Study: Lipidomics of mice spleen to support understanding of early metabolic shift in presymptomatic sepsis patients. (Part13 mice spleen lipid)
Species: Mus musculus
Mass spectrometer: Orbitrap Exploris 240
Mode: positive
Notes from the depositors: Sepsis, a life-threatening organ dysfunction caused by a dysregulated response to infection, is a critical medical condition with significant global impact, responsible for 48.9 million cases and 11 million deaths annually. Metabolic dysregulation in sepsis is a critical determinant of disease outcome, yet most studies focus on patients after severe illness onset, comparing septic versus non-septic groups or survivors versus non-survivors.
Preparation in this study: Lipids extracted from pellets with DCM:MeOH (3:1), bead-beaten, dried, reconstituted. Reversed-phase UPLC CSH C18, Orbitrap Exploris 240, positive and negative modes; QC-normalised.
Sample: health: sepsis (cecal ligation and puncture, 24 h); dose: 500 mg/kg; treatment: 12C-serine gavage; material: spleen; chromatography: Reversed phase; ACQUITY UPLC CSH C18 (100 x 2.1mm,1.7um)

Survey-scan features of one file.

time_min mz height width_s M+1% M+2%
13.30 814.476 5.5e5 7 - -
13.30 824.983 5.4e5 5 - -
13.30 776.617 5.4e5 4 - -
13.30 769.456 5.3e5 7 - -
13.30 804.970 5.3e5 6 - -
13.30 856.252 5.2e5 3 - -
13.30 785.916 5.2e5 10 - -
13.30 782.573 5.0e5 5 - -
13.30 741.549 4.9e5 8 - -
13.30 865.635 4.9e5 3 - -
13.30 792.028 4.8e5 7 - -
13.30 863.632 4.8e5 7 - -
13.30 1089.246 4.5e5 3 - -
13.30 863.387 4.0e5 4 - -
13.30 1106.259 3.7e5 3 - -
13.30 761.227 3.4e5 5 - -
13.30 854.127 3.2e5 5 - -
13.31 830.650 3.0e6 4 55 -
13.31 777.574 1.1e6 9 - -
13.31 772.582 9.5e5 7 - -
13.31 1223.326 8.4e5 5 73 60
13.31 797.588 8.3e5 6 - -
13.31 1115.331 8.1e5 3 95 -
13.31 753.111 7.5e5 4 - -
13.31 845.121 7.1e5 8 - -
13.31 841.494 6.8e5 5 - -
13.31 793.696 6.7e5 7 - -
13.31 1222.325 6.0e5 6 - -
13.31 832.361 5.6e5 7 - -
13.31 766.120 5.5e5 4 - -
13.31 801.712 5.3e5 9 - -
13.31 780.684 5.0e5 6 - -
13.31 797.030 4.6e5 7 - -
13.31 817.979 4.5e5 6 - -
13.31 792.085 4.4e5 5 - -
13.31 841.613 4.4e5 5 - -
13.31 821.481 4.1e5 6 - -
13.31 844.869 4.0e5 5 - -
13.31 879.646 4.0e5 5 - -
13.31 850.499 3.8e5 4 - -
13.31 856.129 3.8e5 5 - -
13.31 848.874 3.7e5 6 - -
13.31 1169.867 3.5e5 8 - -
13.31 881.651 3.4e5 5 - -
13.31 848.753 3.3e5 7 - -
13.31 832.113 3.1e5 7 - -
13.31 1154.855 3.1e5 10 - -
13.32 819.604 9.5e5 6 - -
13.32 790.468 6.8e5 3 - -
13.32 801.472 6.5e5 10 - -
13.32 828.609 6.4e5 9 - -
13.32 835.991 6.1e5 8 - -
13.32 770.902 5.6e5 9 - -
13.32 784.020 5.6e5 4 - -
13.32 950.706 5.6e5 9 - -
13.32 751.558 5.6e5 10 - -
13.32 808.476 5.5e5 5 - -
13.32 837.867 5.3e5 5 - -
13.32 804.928 4.5e5 9 125 -
13.32 777.461 4.5e5 6 - -
13.32 749.997 4.5e5 5 - -
13.32 806.481 4.4e5 5 - -
13.32 790.364 3.5e5 4 - -
13.33 806.601 1.1e6 8 - -
13.33 859.630 7.9e5 6 - -
13.33 846.623 7.9e5 7 67 69
13.33 810.473 6.2e5 5 - -
13.33 808.720 5.9e5 9 - -
13.33 825.656 5.4e5 4 - -
13.33 795.257 5.4e5 8 142 -
13.33 811.264 5.2e5 4 - -
13.33 814.099 4.8e5 8 - -
13.33 962.516 4.6e5 6 - -
13.33 779.130 4.4e5 7 - -
13.33 774.014 4.2e5 5 - -
13.33 854.004 4.2e5 3 - -
13.33 812.932 4.0e5 4 - -
13.33 791.916 4.0e5 4 - -
13.33 814.936 3.9e5 5 - -
13.33 1198.387 3.9e5 5 - -
13.33 939.098 3.6e5 3 - -
13.33 1183.877 3.6e5 3 - -
13.33 921.538 3.5e5 5 - -
13.33 879.394 3.5e5 3 - -
13.33 841.368 3.4e5 5 - -
13.34 644.598 1.2e6 4 44 -
13.34 666.580 6.8e5 3 - -
13.34 795.838 5.2e5 7 - -
13.34 793.475 4.6e5 5 - -
13.34 809.598 4.6e5 8 - -
13.34 803.093 4.5e5 5 - -
13.34 803.148 4.4e5 4 119 -
13.34 769.346 4.3e5 4 - -
13.34 796.697 3.9e5 5 - -
13.34 767.899 3.7e5 7 - -
13.34 809.816 3.4e5 3 - -
13.35 610.540 2.2e6 4 37 -
13.35 605.585 1.4e6 4 28 -
13.35 626.514 7.6e5 3 40 -
13.35 852.127 4.7e5 7 - -
13.35 766.010 4.6e5 5 - -
13.35 1213.148 4.3e5 3 - -
13.35 973.721 4.0e5 7 - -
13.35 815.598 3.6e5 5 - -
13.35 823.107 3.2e5 7 - -
13.35 863.132 3.2e5 5 - -
13.36 892.298 8.5e5 5 86 78
13.36 985.730 6.9e5 6 - -
13.36 936.266 6.1e5 5 77 -
13.36 802.633 6.1e5 7 47 -
13.36 782.021 5.4e5 4 89 -
13.36 1223.251 5.4e5 7 - -
13.36 799.923 5.1e5 7 - -
13.36 775.573 4.9e5 5 - -
13.36 848.508 4.8e5 7 - -
13.36 610.625 4.6e5 16 - -
13.36 587.549 3.7e5 5 - -
13.36 1225.247 3.6e5 6 - -
13.36 783.691 3.5e5 7 - -
13.36 1213.397 3.3e5 4 - -
13.36 1227.657 3.3e5 5 - -
13.36 864.638 3.1e5 7 - -
13.36 1311.251 3.0e5 9 111 -
13.37 565.567 1.7e6 5 43 -
13.37 638.656 1.6e6 5 48 -
13.37 835.617 5.6e5 9 - -
13.37 1008.745 5.5e5 6 - -
13.37 964.301 4.5e5 3 - -
13.37 813.599 3.2e5 5 - -
13.37 1255.191 3.0e5 10 - -
13.37 974.125 2.9e5 8 - -
13.38 1050.152 1.5e6 5 99 73
13.38 1256.188 5.0e5 9 101 -
13.38 1132.273 4.0e5 4 - -
13.38 985.530 3.5e5 4 - -
13.38 1237.262 3.3e5 13 112 76
13.38 1256.429 3.3e5 7 78 -
13.38 823.942 2.9e5 5 221 -
13.38 939.304 2.8e5 5 - -
13.38 1155.185 2.6e5 3 - -
13.40 758.222 2.1e6 4 70 64
13.40 1139.255 1.6e6 7 36 -
13.40 1162.284 1.1e6 6 - -
13.40 1165.284 8.0e5 6 66 -
13.40 1065.133 8.0e5 5 101 98
13.40 843.797 5.6e5 5 - -
13.40 762.563 4.2e5 6 - -
13.40 830.495 3.1e5 5 - -
13.40 710.519 3.0e5 13 - -
13.40 853.301 2.5e5 7 - -
13.40 1256.681 2.5e5 5 199 -
13.40 777.131 2.4e5 4 - -
13.41 1073.235 3.1e6 5 98 58
13.41 1072.234 2.8e6 5 - -
13.41 1086.250 2.1e6 5 100 95
13.41 1194.314 1.7e6 5 - -
13.41 1049.155 1.2e6 5 - -
13.41 802.571 9.1e5 4 56 -
13.41 1032.168 6.2e5 4 - -
13.41 1027.180 4.9e5 5 100 107
13.41 1255.279 4.4e5 21 - -
13.41 862.972 4.3e5 6 - -
13.41 833.612 3.8e5 8 147 -
13.41 1196.310 3.6e5 4 - -
13.41 1020.757 3.1e5 3 - -
13.41 1071.217 2.6e5 4 - -
13.41 950.505 2.6e5 3 - -
13.41 1242.419 2.5e5 5 - -
13.42 1195.222 3.0e6 27 97 69
13.42 1194.220 2.5e6 35 - -
13.42 804.591 1.6e6 4 44 -
13.42 799.669 1.1e6 5 58 -
13.42 800.268 8.0e5 4 69 43
13.42 662.572 5.4e5 8 - -
13.42 937.127 5.1e5 3 - -
13.42 824.554 4.9e5 3 - -
13.42 863.143 4.3e5 5 - -
13.42 840.650 3.1e5 3 - -
13.42 1032.367 2.9e5 5 - -
13.42 682.487 2.4e5 10 - -
13.42 668.619 2.3e5 10 - -
13.43 817.192 6.0e5 2 76 -
13.43 670.222 5.3e5 3 - -
13.43 1043.575 3.9e5 6 - -
13.43 1055.384 3.5e5 5 - -
13.43 1300.211 3.2e5 5 - -
13.44 649.517 2.3e6 4 44 -
13.44 644.562 2.1e6 4 41 -
13.44 665.491 1.2e6 4 47 -
13.44 627.535 8.7e5 4 49 -
13.44 882.491 3.6e5 5 - -
13.44 1055.786 3.5e5 6 - -
13.44 672.591 3.2e5 4 - -
13.44 702.413 2.4e5 8 - -
13.45 866.664 1.6e6 5 54 17
13.45 774.637 1.6e6 8 54 16
13.45 970.296 7.0e5 3 - -
13.45 1134.788 4.7e5 3 - -
13.45 775.581 4.5e5 5 - -
13.45 891.999 3.7e5 4 - -
13.45 1329.225 3.6e5 5 - -
13.45 512.416 2.4e5 10 - -
13.46 1066.992 3.3e5 3 - -
13.46 758.855 2.7e5 3 - -
13.46 1066.791 2.5e5 5 - -
13.47 675.533 1.2e6 3 43 -
13.47 622.614 4.0e5 8 50 -
13.47 1008.947 3.6e5 7 - -
13.47 1055.584 3.4e5 5 - -
13.47 921.185 3.3e5 3 - -
13.47 1067.393 2.5e5 3 - -
13.48 670.577 1.7e6 4 43 -
13.48 691.506 7.6e5 4 44 -
13.48 653.551 5.9e5 3 - -
13.48 872.650 4.4e5 8 - -
13.48 1067.193 3.9e5 4 - -
13.48 767.289 3.9e5 3 - -
13.48 580.566 3.5e5 3 - -
13.48 911.677 3.2e5 6 - -
13.48 800.456 3.2e5 5 - -
13.48 851.268 3.0e5 8 - -
13.48 665.460 2.9e5 15 - -
13.48 388.254 2.8e5 11 - -
13.48 901.673 2.7e5 6 - -
13.48 767.432 2.4e5 3 - -
13.49 989.189 3.0e6 4 - -
13.49 967.212 2.3e6 4 87 84
13.49 1176.290 1.0e6 5 90 86
13.49 1118.222 1.0e6 5 99 81
13.49 685.436 7.8e5 21 - -
13.49 1141.203 7.5e5 4 56 32
13.49 1084.345 6.3e5 6 108 98
13.49 1011.250 6.1e5 4 - -
13.49 1175.282 5.1e5 12 - -
13.49 1025.263 4.9e5 4 - -
13.49 1010.251 4.4e5 5 - -
13.49 1156.185 4.1e5 5 100 69
13.49 930.859 4.0e5 3 - -
13.49 878.161 3.8e5 4 - -
13.49 950.202 3.6e5 5 - -
13.49 1090.611 3.4e5 3 - -
13.49 1155.183 3.1e5 6 - -
13.49 1124.832 3.0e5 4 - -
13.49 718.610 2.9e5 5 - -
13.49 1402.294 2.8e5 5 - -
13.49 930.691 2.8e5 5 - -
13.49 1136.640 2.8e5 3 - -
13.49 1078.399 2.7e5 6 - -
13.49 704.558 2.7e5 5 - -
13.49 852.266 2.7e5 3 - -
13.50 801.654 4.7e5 7 - -
13.50 802.249 4.1e5 3 - -
13.50 1174.285 4.1e5 5 - -
13.50 808.605 3.0e5 3 - -
13.50 1160.262 2.4e5 4 - -
13.51 850.669 1.6e6 6 59 21
13.51 848.272 9.3e5 7 86 -
13.51 610.184 2.7e5 12 - -
13.53 862.287 1.8e6 3 80 73
13.53 782.606 1.6e6 5 50 -
13.53 824.653 1.6e6 6 57 -
13.53 288.922 4.4e5 18 - -
13.53 964.780 3.1e5 7 - -
13.54 817.192 2.0e6 3 - -
13.54 980.333 1.9e6 3 91 92
13.54 818.194 1.7e6 3 70 41
13.54 548.504 1.4e6 6 37 -
13.54 945.200 1.2e6 4 88 87
13.54 709.515 1.0e6 22 - -
13.54 998.290 9.5e5 5 92 91
13.54 929.223 8.2e5 3 - -
13.54 930.224 8.2e5 3 93 61
13.54 569.434 5.0e5 5 - -
13.54 224.128 3.5e5 14 - -
13.54 1447.159 3.2e5 6 141 -
13.55 730.575 1.9e6 5 55 -
13.55 662.572 1.4e6 4 51 -
13.55 686.572 1.1e6 3 - -
13.55 667.527 8.8e5 4 57 -
13.55 691.528 7.0e5 3 67 -
13.55 683.501 5.6e5 3 - -
13.55 1284.275 5.0e5 6 91 107
13.55 686.440 4.8e5 21 - -
13.55 707.500 4.6e5 4 - -
13.55 1386.190 4.0e5 3 - -
13.55 1340.335 2.8e5 8 114 -
13.55 361.366 2.8e5 12 - -
13.55 1288.269 2.5e5 8 - -
13.56 1060.256 1.7e6 5 49 32
13.56 909.278 1.2e6 4 - -
13.56 910.279 1.1e6 3 43 -
13.56 908.277 1.1e6 3 - -
13.56 1387.192 6.4e5 3 107 85
13.56 765.578 5.5e5 6 - -
13.56 1114.318 4.6e5 3 - -
13.57 1058.255 1.5e6 6 96 -
13.57 889.232 1.2e6 7 - -
13.57 890.233 1.1e6 3 58 -
13.57 1017.266 7.1e5 3 - -
13.57 304.300 4.0e5 8 - -
13.57 756.590 3.2e5 3 - -
13.58 1008.358 2.6e6 3 83 87
13.58 1038.319 2.5e6 3 101 -
13.58 990.242 1.1e6 3 - -
13.59 892.297 2.7e6 3 84 63
13.59 806.605 1.7e6 6 67 -
13.59 876.684 1.5e6 5 83 -
13.60 851.639 3.0e6 4 59 -
13.60 1372.366 1.5e6 4 - -
13.60 1370.363 1.4e6 3 68 -
13.60 826.667 1.2e6 6 55 -
13.60 903.654 9.8e5 5 - -
13.60 225.043 8.7e5 4 - -
13.60 811.603 5.5e5 7 - -
13.61 299.061 2.8e6 4 - -
13.61 824.616 2.3e6 3 62 -
13.61 268.978 1.6e6 4 - -
13.61 285.010 1.4e6 4 - -
13.61 286.586 1.2e6 3 - -
13.61 897.637 1.1e6 5 - -
13.61 286.836 1.1e6 3 - -
13.61 287.086 1.0e6 3 - -
13.61 426.319 9.8e5 7 - -
13.61 227.448 9.7e5 5 - -
13.61 736.502 9.6e5 4 - -
13.61 286.577 9.4e5 2 - -
13.61 972.735 8.7e5 4 - -
13.61 429.088 8.6e5 5 - -
13.61 287.336 7.7e5 3 - -
13.62 355.070 2.5e6 4 33 -
13.62 790.632 2.5e6 5 55 -
13.62 1173.340 2.2e6 3 - -
13.62 800.653 1.3e6 5 - -
13.64 1251.284 2.4e6 29 94 81
13.64 693.565 2.0e6 3 39 -
13.64 1250.283 1.8e6 14 - -
13.64 981.333 1.6e6 6 85 49
13.64 954.301 1.3e6 3 - -
13.64 817.194 1.0e6 3 - -
13.64 818.194 9.2e5 3 - -
13.64 625.517 8.6e5 3 - -
13.64 1075.306 7.0e5 10 - -
13.66 680.480 2.7e6 36 56 16
13.66 980.333 1.6e6 4 - -
13.66 1162.281 1.2e6 4 108 103
13.66 1118.226 1.1e6 3 103 98
13.66 313.274 9.9e5 5 - -
13.66 659.483 6.6e5 4 48 -
13.66 1175.975 6.5e5 2 - -
13.66 1296.342 5.8e5 8 117 -
13.66 569.515 5.4e5 3 - -
13.66 1141.207 5.2e5 3 83 -
13.66 653.467 4.7e5 3 - -
13.66 1025.362 4.3e5 3 - -
13.66 1122.221 4.2e5 3 - -
13.66 1157.182 3.3e5 4 - -
13.66 738.624 3.3e5 3 - -
13.67 1177.287 9.6e5 5 - -
13.67 998.289 5.8e5 3 - -
13.67 371.240 5.6e5 6 - -
13.67 1211.273 3.7e5 9 - -
13.68 651.532 2.6e6 4 39 -
13.68 646.577 2.4e6 4 43 -
13.68 629.551 1.9e6 4 53 -
13.68 1132.273 1.2e6 3 101 -
13.68 1220.038 6.8e5 3 - -
13.68 1208.282 5.6e5 8 - -
13.68 892.745 4.5e5 3 - -
13.68 674.608 4.1e5 3 - -
13.68 368.425 3.0e5 16 - -
13.68 239.149 2.6e5 15 - -
13.68 1086.344 2.4e5 3 - -
13.69 1186.018 1.7e6 3 74 27
13.69 300.145 4.4e5 16 - -
13.69 1347.237 2.6e5 14 - -
13.70 1386.193 2.6e6 6 129 -
13.70 1442.256 2.0e6 5 123 -
13.70 852.684 5.1e5 6 - -
13.70 839.700 5.0e5 4 60 -
13.70 1268.252 3.4e5 3 95 -
13.70 655.567 3.3e5 3 - -
13.70 1431.237 3.3e5 5 81 -
13.70 1428.235 3.1e5 5 - -
13.70 846.623 2.8e5 3 60 -
13.71 842.664 1.6e6 6 52 15
13.71 1212.034 1.5e6 3 90 30
13.71 654.604 1.0e6 4 43 -
13.71 782.606 1.0e6 5 57 -
13.71 640.584 8.9e5 8 46 -
13.71 672.592 6.3e5 4 52 -
13.71 677.548 5.5e5 3 - -
13.71 595.530 4.9e5 3 - -
13.71 668.618 4.3e5 12 - -
13.71 756.591 4.3e5 5 - -
13.71 1414.223 3.7e5 4 132 -
13.72 1262.049 8.3e5 3 - -
13.72 577.519 7.6e5 4 36 -
13.72 686.551 4.6e5 4 - -
13.72 1264.059 2.9e5 5 - -
13.72 808.622 2.7e5 5 - -
